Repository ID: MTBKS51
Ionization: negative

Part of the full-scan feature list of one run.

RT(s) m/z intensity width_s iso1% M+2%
320 223.065 5.3e1 6 - -
320 759.265 3.7e1 7 - -
320 535.150 2.6e1 3 - -
320 634.073 1.1e1 4 - -
320 834.214 9.1e0 3 - -
320 819.318 7.1e0 4 - -
320 923.296 3.5e1 8 - -
320 760.247 1.8e1 4 - -
320 535.319 1.1e1 7 - -
320 660.279 1.1e1 6 - -
320 118.996 9.8e0 14 - -
321 183.012 1.2e1 3 - -
321 858.163 1.0e1 4 - -
321 162.890 5.1e0 3 - -
321 821.343 2.4e1 4 - -
322 761.266 2.4e1 2 - -
322 577.177 1.6e1 3 - -
322 103.921 1.2e1 7 - -
322 922.307 1.1e1 6 - -
322 162.986 1.3e1 7 - -
322 145.939 9.1e0 3 - -
323 837.334 6.5e1 4 41 30
323 686.253 1.9e1 4 - -
323 183.019 1.5e1 4 - -
323 218.870 1.2e1 3 - -
323 134.988 1.1e1 5 - -
324 223.104 3.6e1 4 - -
324 675.268 2.8e1 4 - -
324 206.980 2.1e1 5 - -
324 133.017 1.4e1 3 - -
324 577.162 1.4e1 5 - -
324 700.263 1.3e1 4 - -
324 787.266 6.5e0 6 - -
325 217.869 8.1e0 4 - -
325 179.111 3.6e1 5 - -
325 758.227 2.0e1 6 - -
325 983.379 8.1e0 4 - -
326 677.138 5.6e1 14 - -
326 679.177 1.7e1 7 - -
326 117.936 1.4e1 6 - -
326 103.924 1.1e1 5 - -
326 840.306 1.0e1 4 - -
326 825.305 6.1e0 3 - -
326 747.288 9.1e0 4 - -
326 112.985 8.3e0 5 - -
327 986.395 6.1e0 4 - -
328 759.255 3.0e1 6 - -
328 628.101 8.1e0 5 - -
328 681.373 3.3e1 6 - -
328 156.900 6.1e0 4 - -
329 660.263 2.5e1 5 - -
329 923.281 1.1e1 4 - -
329 262.861 9.1e0 5 - -
329 870.343 8.1e0 5 - -
330 387.148 2.1e1 4 - -
330 427.106 1.6e1 7 - -
330 760.252 1.1e1 4 - -
330 103.920 1.4e1 6 - -
330 745.288 1.4e1 5 - -
331 543.193 2.6e1 3 - -
331 206.977 2.0e1 8 - -
331 843.327 1.0e1 6 - -
331 841.311 1.3e1 6 - -
331 125.102 7.1e0 4 - -
332 117.927 1.4e1 5 - -
332 544.179 1.2e1 4 - -
332 179.111 5.9e0 6 - -
332 967.385 1.8e1 6 - -
332 999.367 8.1e0 7 - -
333 223.068 2.9e1 5 - -
333 419.137 2.0e1 4 - -
333 869.322 1.7e1 5 - -
334 257.134 5.1e1 3 - -
334 100.938 8.2e0 6 - -
334 543.173 2.2e1 3 - -
334 301.122 1.7e1 4 - -
334 923.332 1.0e1 5 - -
334 855.325 9.1e0 5 - -
335 183.021 1.5e1 6 - -
335 753.214 7.1e0 4 - -
335 103.925 2.1e1 8 - -
335 112.985 9.1e0 4 - -
336 793.345 2.8e1 4 - -
336 162.988 1.3e1 4 - -
336 134.993 1.5e1 7 - -
337 117.930 1.8e1 3 - -
337 825.386 8.1e0 5 - -
337 134.897 7.1e0 4 - -
337 118.992 7.9e0 4 - -
338 577.156 2.0e1 4 - -
338 173.876 1.2e1 8 - -
338 134.986 1.4e1 4 - -
339 745.270 2.5e1 5 - -
339 524.356 1.3e1 4 - -
339 218.868 9.1e0 4 - -
339 217.861 5.1e0 4 - -
340 677.142 4.6e1 3 - -
340 387.172 3.3e1 3 - -
340 486.089 2.6e1 3 - -
340 592.168 1.3e1 3 - -
